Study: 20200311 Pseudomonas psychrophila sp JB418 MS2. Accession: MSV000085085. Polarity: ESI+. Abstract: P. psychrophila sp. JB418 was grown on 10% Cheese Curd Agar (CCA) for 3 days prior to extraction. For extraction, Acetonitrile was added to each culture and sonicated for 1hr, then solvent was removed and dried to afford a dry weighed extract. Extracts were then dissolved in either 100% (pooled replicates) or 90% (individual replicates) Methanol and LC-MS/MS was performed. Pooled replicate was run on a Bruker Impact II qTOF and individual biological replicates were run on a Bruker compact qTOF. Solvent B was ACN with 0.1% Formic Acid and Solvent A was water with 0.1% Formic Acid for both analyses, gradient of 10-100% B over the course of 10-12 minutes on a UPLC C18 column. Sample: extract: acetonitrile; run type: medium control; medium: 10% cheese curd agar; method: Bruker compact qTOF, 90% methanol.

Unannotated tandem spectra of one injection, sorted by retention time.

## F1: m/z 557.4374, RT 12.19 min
557.4402; 999
555.4196; 24
541.3733; 12
171.1047; 12
205.1056; 10
301.1746; 10
500.2328; 10
550.1760; 10
511.8041; 9
169.2001; 9

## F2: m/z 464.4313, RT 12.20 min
462.2909; 999
172.1175; 834
203.0032; 747
219.0170; 747
337.1669; 658
151.0998; 647
311.0090; 647
306.2002; 626
184.8963; 604
213.1012; 582

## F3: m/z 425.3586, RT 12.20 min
425.3567; 999
423.3428; 29
189.0160; 17
167.1009; 12
301.1425; 10
315.1268; 10
177.1163; 8
188.0146; 7
423.1866; 6
286.1010; 6

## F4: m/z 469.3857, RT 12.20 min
469.3837; 999
172.1161; 394
467.3643; 28
173.1156; 24
467.3918; 21
286.0409; 17

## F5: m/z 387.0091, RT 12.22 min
385.2919; 999
172.1171; 90
201.9407; 63
324.3314; 50
203.9358; 40
194.0550; 40
197.0799; 37
199.1259; 36
385.3836; 35
211.9352; 32

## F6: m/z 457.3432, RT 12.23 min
455.3442; 999
422.1930; 292
228.2336; 288
320.2496; 267
153.0904; 251
259.0519; 247
273.0157; 234
145.0396; 222
319.2152; 210
177.1166; 201

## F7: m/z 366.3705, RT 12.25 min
284.2938; 999
285.3051; 370
324.3294; 351
152.9795; 141
186.1998; 133
185.1444; 90
325.3224; 85
210.1191; 83
213.1957; 79
170.0194; 77

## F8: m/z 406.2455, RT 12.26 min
196.1116; 999
180.0795; 246
293.1401; 192
181.0801; 182
178.0983; 158
294.1386; 156
189.0795; 153
179.0825; 149
334.1801; 144
162.9996; 138

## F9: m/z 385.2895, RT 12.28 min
385.2912; 999
172.1112; 50
201.9403; 49
318.2414; 41
215.9529; 40
266.9823; 39
383.3132; 38
292.3043; 38
211.9301; 33
294.2813; 29

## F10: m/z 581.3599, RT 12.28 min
581.3681; 999
579.3903; 26
213.1368; 24
172.1195; 21
469.2666; 21
477.3070; 21
149.0256; 19
163.1410; 18
177.1291; 17
209.0945; 17

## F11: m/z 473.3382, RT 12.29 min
172.1168; 999
473.3439; 753
173.1191; 182
471.1067; 48
174.1126; 45
471.3719; 39
288.0329; 32

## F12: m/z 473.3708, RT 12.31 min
172.1159; 999
173.1188; 127
471.1048; 52
174.1149; 51

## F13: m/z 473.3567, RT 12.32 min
172.1165; 999
173.1192; 131
174.1192; 38
288.0309; 38

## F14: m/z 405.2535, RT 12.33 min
405.2582; 999
293.1411; 134
180.0769; 56
165.0744; 41
181.0865; 39
391.2911; 35
178.1161; 33
320.2630; 33
403.3177; 33
183.1175; 29

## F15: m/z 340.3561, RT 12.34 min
340.3560; 999
156.1461; 106
200.2049; 82
149.8832; 78
156.9810; 78
214.2083; 78
178.1613; 76
158.1545; 74
212.1970; 62
282.2767; 62

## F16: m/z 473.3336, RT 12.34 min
172.1159; 999
173.1203; 158
174.1143; 49
471.0921; 38

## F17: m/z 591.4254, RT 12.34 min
589.4231; 999
591.4242; 536
321.2397; 263
293.2047; 214
475.3326; 178
476.3567; 172
247.2006; 171
295.2226; 131
271.1869; 128
421.1604; 128

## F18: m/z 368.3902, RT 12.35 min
324.3252; 999
325.3238; 356
200.1963; 179
366.3236; 102
301.1500; 77
325.3822; 74
218.1474; 72
228.2353; 72
261.2447; 72
287.1974; 72

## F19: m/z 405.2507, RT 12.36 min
196.1106; 999
293.1347; 657
180.0800; 594
403.2303; 351
179.0847; 313
165.0725; 265
390.2166; 253
181.0938; 230
171.0625; 228
178.0800; 195

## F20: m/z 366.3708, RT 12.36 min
324.3179; 999
200.1989; 210
151.1481; 133
324.3795; 131
232.0987; 129
256.2838; 117
147.0026; 113
185.8860; 107
264.0754; 103
203.0693; 93

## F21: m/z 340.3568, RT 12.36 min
340.3564; 999
170.1559; 152
155.1462; 104
285.2924; 96
338.3103; 96
286.0478; 91
246.0544; 83
327.0823; 79
171.9733; 77
189.1588; 77

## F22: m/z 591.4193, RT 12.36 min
591.4208; 999
589.4178; 565
321.2386; 444
503.3791; 302
293.2072; 181
295.2278; 167
299.2184; 138
447.3021; 137
447.3281; 127
504.3728; 122

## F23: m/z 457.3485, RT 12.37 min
457.3466; 999
455.3274; 40
455.3601; 23
218.0821; 20
334.2641; 14
189.0158; 13
427.2917; 13
217.0768; 13
313.1452; 13
243.0238; 12

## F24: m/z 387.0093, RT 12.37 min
385.2906; 999
201.9423; 143
172.1132; 72
211.9406; 64
213.9327; 50

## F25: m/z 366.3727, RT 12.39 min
324.3218; 999
284.2962; 705
240.2825; 440
153.1287; 426
238.1819; 335
197.1683; 314
252.1147; 307
217.0684; 286
305.0325; 286
325.3254; 280

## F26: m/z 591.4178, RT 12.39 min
591.4179; 999
589.4275; 551
419.2652; 306
321.2385; 268
293.2080; 259
422.1534; 175
421.1741; 129
291.2044; 121
503.3790; 121
503.3591; 105

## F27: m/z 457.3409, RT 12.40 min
457.3464; 999
455.3346; 28
301.1491; 22
161.1355; 19
181.0829; 19
315.1065; 18
321.2359; 18
197.1358; 17
165.9902; 16
227.2495; 16

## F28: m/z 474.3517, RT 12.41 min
172.1160; 999
474.3473; 360
173.1189; 199
174.1128; 64
288.0338; 35

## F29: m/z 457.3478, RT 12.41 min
457.3488; 999
455.3466; 28
321.2661; 23
320.2587; 21
183.1017; 14
318.2442; 13
455.3903; 13
348.9937; 12
315.1120; 12
344.2134; 12

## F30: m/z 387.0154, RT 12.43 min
385.2898; 999
211.9377; 116
201.9448; 95
215.9541; 86
172.1152; 64
204.1506; 40
173.1068; 32
203.9395; 32
213.9297; 32
217.9577; 30

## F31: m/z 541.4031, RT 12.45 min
539.3507; 999
538.3552; 221
539.4531; 209
172.1125; 162
262.1088; 119
187.8074; 117
296.2066; 117
183.1954; 114
430.3129; 105
497.2090; 102

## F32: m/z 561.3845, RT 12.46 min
559.4143; 999
493.3497; 774
494.3535; 569
172.1161; 357
158.1066; 291
383.3176; 208
307.1622; 202
318.2320; 202
528.5352; 202
559.4918; 202

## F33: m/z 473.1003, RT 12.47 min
471.1035; 999
473.1011; 820
172.1163; 370
286.0328; 48
173.1207; 35

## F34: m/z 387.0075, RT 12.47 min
385.2922; 999
201.9405; 178
172.1136; 92
211.9279; 45
241.9826; 42
215.9640; 35
318.2323; 33
201.0481; 33

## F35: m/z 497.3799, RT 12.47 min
497.3867; 999
495.3331; 680
495.3145; 613
495.4147; 285
199.0691; 118
481.2245; 114
206.0357; 107
458.3086; 105
495.2664; 105
353.1482; 100

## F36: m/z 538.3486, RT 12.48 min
538.3412; 999
426.7982; 23
259.1166; 22
425.2210; 21
536.6054; 20
151.0380; 19
285.1851; 18
277.2138; 17
477.4651; 17
455.3463; 16

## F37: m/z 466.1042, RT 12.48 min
464.3076; 999
172.1163; 460
463.3162; 341
205.0045; 294
464.3638; 278
263.0257; 249
215.0009; 186
219.0187; 186
218.0082; 159
404.1723; 157

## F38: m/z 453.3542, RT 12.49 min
453.3524; 999
451.2845; 507
451.3343; 249
451.3687; 203
451.2520; 159
163.1630; 135
283.2602; 135
250.0650; 133
277.0497; 121
451.0002; 116

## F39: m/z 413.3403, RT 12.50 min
411.3541; 999
295.2966; 500
369.1661; 500
188.0684; 490

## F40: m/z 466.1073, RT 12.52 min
172.1177; 999
464.2943; 764
205.0041; 399
263.0239; 378
217.0021; 317
221.0157; 271
283.0318; 265
207.0047; 262
466.1052; 262
281.0477; 250

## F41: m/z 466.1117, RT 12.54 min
172.1166; 999
464.3123; 876
466.1163; 860
247.0535; 610
205.0066; 602
219.0211; 587
232.0320; 479
214.9970; 427
464.3969; 352
229.0147; 314

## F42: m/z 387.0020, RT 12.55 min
385.2904; 999
201.9412; 168
172.1161; 105
211.9381; 94
203.9366; 57
208.0696; 40
294.3138; 31

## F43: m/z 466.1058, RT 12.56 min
172.1182; 999
464.3162; 507
229.0160; 457
205.0123; 436
207.0036; 346
214.9953; 343
219.0191; 295
433.1344; 262
233.0568; 237
313.1224; 230

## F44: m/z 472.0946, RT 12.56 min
172.1160; 999
173.1199; 98
174.1137; 38

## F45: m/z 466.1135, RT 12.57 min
205.0091; 999
464.3006; 875
219.0200; 803
172.1193; 792
229.0414; 686
215.0066; 577
207.0035; 565
463.3033; 558
247.0534; 532
281.0410; 509

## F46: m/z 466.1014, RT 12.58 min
172.1167; 999
205.0064; 456
219.0228; 447
464.2988; 442
466.1048; 294
206.0112; 287
281.0402; 277
216.9978; 226
263.0276; 199
229.0173; 177

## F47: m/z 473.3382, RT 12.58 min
172.1155; 999
473.3435; 939
173.1190; 158
174.1113; 49
471.1021; 42
286.0336; 37

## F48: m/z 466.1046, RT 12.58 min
172.1164; 999
205.0035; 695
219.0190; 571
466.1068; 533
464.2952; 457
215.0018; 257
247.0797; 236
228.0329; 234
233.0364; 223
206.9992; 196

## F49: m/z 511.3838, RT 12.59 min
177.1143; 999
509.3009; 762
172.1252; 622
415.3022; 607
151.1547; 511
172.1087; 488
198.1926; 451

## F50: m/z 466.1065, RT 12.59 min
172.1177; 999
466.1096; 696
219.0215; 671
229.0438; 460
205.0061; 432
247.0520; 325
229.0153; 323
206.9985; 318
263.0267; 285
464.2961; 284

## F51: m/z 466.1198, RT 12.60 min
172.1159; 999
219.0221; 675
205.0040; 472
464.3038; 467
263.0266; 303
229.0123; 249
247.0578; 201
249.0442; 197
229.0437; 182
207.0054; 178

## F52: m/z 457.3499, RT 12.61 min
279.1195; 999
324.1508; 920
191.1226; 860
243.0799; 860
171.0855; 779
455.3513; 759
204.0920; 739
155.0742; 719
414.2968; 620
200.0136; 600

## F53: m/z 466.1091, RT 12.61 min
172.1144; 999
205.0092; 764
214.9979; 732
466.1108; 613
464.3058; 476
219.0174; 451
283.0301; 400
281.0385; 303
207.0019; 289
273.0771; 278

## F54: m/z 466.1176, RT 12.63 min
172.1143; 999
219.0206; 727
205.0048; 647
233.0340; 319
221.0186; 249
229.0146; 235
229.0398; 235
464.3236; 215
464.2888; 211
281.0378; 180

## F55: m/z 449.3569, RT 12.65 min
449.3547; 999
156.0835; 200
377.1890; 124
337.1566; 120
186.1240; 92
215.0921; 89
184.1092; 66
234.1152; 66
338.1659; 65
346.4095; 58

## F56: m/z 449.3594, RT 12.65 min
449.3574; 999
337.2350; 168
156.0784; 127
338.2370; 98
447.2507; 79
447.3047; 72
199.0950; 65
376.2483; 63
282.0181; 59
186.0880; 55

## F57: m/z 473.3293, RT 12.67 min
172.1161; 999
173.1195; 144
174.1123; 62
471.0973; 35

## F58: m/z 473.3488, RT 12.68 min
172.1161; 999
173.1197; 118
174.1142; 63
471.1115; 61
268.0229; 33

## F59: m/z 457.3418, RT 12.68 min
457.3460; 999
455.3279; 21
455.2771; 19
263.2435; 15
320.2573; 14
342.3553; 13
158.0910; 12
411.2185; 12
363.3159; 11
153.0819; 10

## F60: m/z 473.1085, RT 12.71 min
471.1022; 999
172.1156; 518
173.1183; 53
471.3320; 45
471.3631; 39
174.1127; 35

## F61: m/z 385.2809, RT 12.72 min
172.1193; 999
383.3118; 565
211.9361; 482
201.9458; 400
171.9623; 338
180.9369; 317
198.9334; 289
255.2314; 289
180.9712; 283
213.9577; 276

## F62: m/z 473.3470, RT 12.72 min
172.1173; 999
473.3447; 964
173.1200; 115
174.1102; 94
471.1005; 49
286.0388; 36

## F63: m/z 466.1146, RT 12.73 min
172.1154; 999
205.0049; 432
466.1078; 391
219.0233; 268
231.0369; 144
247.0582; 140
215.0047; 128
229.0185; 124
164.9805; 110
207.0037; 103

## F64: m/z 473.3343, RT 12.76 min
172.1168; 999
173.1190; 165
471.1084; 57
471.3705; 43

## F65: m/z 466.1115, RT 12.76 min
172.1145; 999
229.0389; 378
205.0052; 341
466.1129; 317
219.0259; 265
263.0272; 213
234.0412; 190
464.3395; 190
214.9983; 184
283.0326; 184

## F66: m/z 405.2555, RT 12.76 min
405.2594; 999
293.1728; 57
155.0989; 39
154.0762; 36
293.1305; 35
154.9557; 35
294.1385; 33
174.1452; 32
197.0321; 30
284.2895; 29

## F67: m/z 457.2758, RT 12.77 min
457.2751; 999
455.3298; 99
314.2182; 31
455.2045; 30
199.1051; 27
426.3283; 25
257.0887; 24
219.9998; 23
288.2460; 23
332.3276; 23

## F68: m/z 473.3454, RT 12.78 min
473.3429; 999
172.1158; 864
173.1185; 125
174.1120; 67

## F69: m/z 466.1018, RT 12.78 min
172.1165; 999
205.0038; 629
219.0258; 421
229.0496; 336
206.0103; 219
263.0331; 214
173.1195; 203
215.0070; 183
221.0164; 182
247.0473; 174

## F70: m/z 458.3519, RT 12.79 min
458.3496; 999
287.0526; 77
156.0160; 59
413.2670; 59
306.0969; 54
364.2290; 50
169.0522; 49

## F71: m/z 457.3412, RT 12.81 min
457.3458; 999
455.3279; 34
283.2646; 25
441.2721; 20
167.1050; 19
359.1118; 18
313.1683; 17
257.0939; 15
359.2798; 14
439.2194; 14

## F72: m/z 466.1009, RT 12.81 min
172.1157; 999
219.0213; 486
205.0062; 261
207.0025; 221
229.0395; 211
281.0500; 178
229.0172; 166
214.9999; 163
221.0159; 159
173.1176; 127

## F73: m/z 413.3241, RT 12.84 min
413.3220; 999
224.0964; 32
308.3069; 29
411.3463; 29
215.0676; 27
152.9863; 27

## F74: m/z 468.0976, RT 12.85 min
172.1162; 999
466.1081; 90
219.0211; 88
205.0070; 67
173.1171; 65
286.0331; 64
468.1019; 62
247.0601; 52
207.0015; 45
263.0295; 45

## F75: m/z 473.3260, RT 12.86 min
172.1164; 999
173.1202; 117
174.1133; 79
471.3627; 41
471.1129; 32

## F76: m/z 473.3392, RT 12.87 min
473.3418; 999
172.1156; 788
173.1177; 99
174.1127; 36
471.3559; 28
471.1077; 28
288.0338; 27

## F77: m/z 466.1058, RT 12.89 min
172.1150; 999
205.0068; 691
219.0173; 657
464.3075; 417
229.0166; 288
214.9982; 287
229.0383; 239
203.9975; 234
144.9498; 214
432.1092; 211

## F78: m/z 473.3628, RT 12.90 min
172.1158; 999
173.1193; 129
471.1061; 41
174.1139; 39

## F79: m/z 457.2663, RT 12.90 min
455.3271; 999
313.1842; 487
331.1541; 326
414.2909; 316
313.1630; 296

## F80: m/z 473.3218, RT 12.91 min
172.1154; 999
173.1196; 123
174.1103; 42

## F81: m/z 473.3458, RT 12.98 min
473.3437; 999
172.1164; 557
173.1198; 71
174.1107; 28
471.3660; 21
471.1205; 20
286.0308; 18

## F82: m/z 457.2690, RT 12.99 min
457.2726; 999
455.3896; 70
455.3294; 58
167.1257; 56
219.9944; 46
268.9782; 45

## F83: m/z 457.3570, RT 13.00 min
455.3399; 999

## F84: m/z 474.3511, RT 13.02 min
172.1165; 999
474.3468; 819
173.1191; 185
174.1115; 106
302.0464; 52
288.0280; 38

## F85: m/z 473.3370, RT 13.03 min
172.1165; 999
173.1210; 103
471.3600; 72
471.1021; 55
174.1125; 52
286.0394; 48
288.0352; 44

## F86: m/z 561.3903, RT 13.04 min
561.3931; 999
559.4210; 43
559.3723; 27
169.1970; 14
426.3818; 13
282.2811; 12

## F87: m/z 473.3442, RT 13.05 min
473.3455; 999
172.1155; 534
173.1198; 115
286.0376; 29
174.1107; 28
471.3529; 27
288.0294; 20

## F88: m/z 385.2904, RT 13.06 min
385.2896; 999
201.9378; 68
180.9296; 50
220.0143; 48
369.1638; 43
172.1208; 35
294.3290; 34
337.2349; 34
146.9411; 32
249.0464; 31

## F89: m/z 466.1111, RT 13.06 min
172.1171; 999
205.0072; 944
466.1104; 880
219.0205; 545
229.0370; 331
247.0582; 291
229.0141; 278
207.0004; 234
215.0061; 229
145.9532; 220

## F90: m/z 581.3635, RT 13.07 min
581.3644; 999
155.0688; 31
171.0558; 27
579.3465; 22
243.1250; 17
579.4011; 17
179.0333; 14
379.9999; 13
228.1289; 13
470.2382; 12

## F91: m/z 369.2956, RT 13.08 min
324.3235; 999
369.2932; 756
353.2357; 237
172.1162; 152
316.2109; 152
253.1530; 142
299.1544; 142
341.1997; 130
158.0916; 120
168.0839; 120

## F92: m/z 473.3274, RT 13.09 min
172.1160; 999
173.1194; 160
174.1130; 62
471.3571; 50
471.1113; 44

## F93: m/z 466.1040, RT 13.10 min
172.1170; 999
219.0212; 801
205.0109; 541
466.1059; 476
247.0481; 380
229.0441; 288
207.0087; 286
464.2987; 273
263.0274; 265
216.9980; 214

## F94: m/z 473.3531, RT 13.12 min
172.1150; 999
173.1217; 106
174.1078; 71
288.0286; 47
471.1096; 38
286.0555; 37
471.3563; 35

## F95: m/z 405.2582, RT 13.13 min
405.2609; 999
293.1355; 58
179.0855; 39
167.0888; 32
196.1083; 32
403.2838; 28
171.1219; 27
196.1306; 25
165.0670; 24
337.2012; 22

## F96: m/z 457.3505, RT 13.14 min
457.3489; 999
455.3491; 35
217.1075; 20
167.0685; 17
202.0467; 15
331.1265; 15
159.1124; 12
219.1415; 12
370.3742; 12
189.0278; 11

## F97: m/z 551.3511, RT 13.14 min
551.3552; 999
549.3721; 206
549.4339; 85
153.0912; 45
282.1021; 43
329.1283; 40
355.1364; 37
384.1953; 37

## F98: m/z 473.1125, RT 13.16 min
471.1040; 999
172.1160; 461
471.3672; 58
286.0354; 41
173.1175; 30

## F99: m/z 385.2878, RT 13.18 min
385.2927; 999
180.9358; 105
172.1138; 57
145.1023; 35
231.0363; 35
201.9412; 35
201.9577; 34
294.3157; 31
327.1895; 27
295.3130; 26

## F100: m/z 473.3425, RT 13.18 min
473.3433; 999
172.1172; 509
173.1188; 80
471.3613; 39
174.1132; 22
288.0310; 17
471.0834; 16
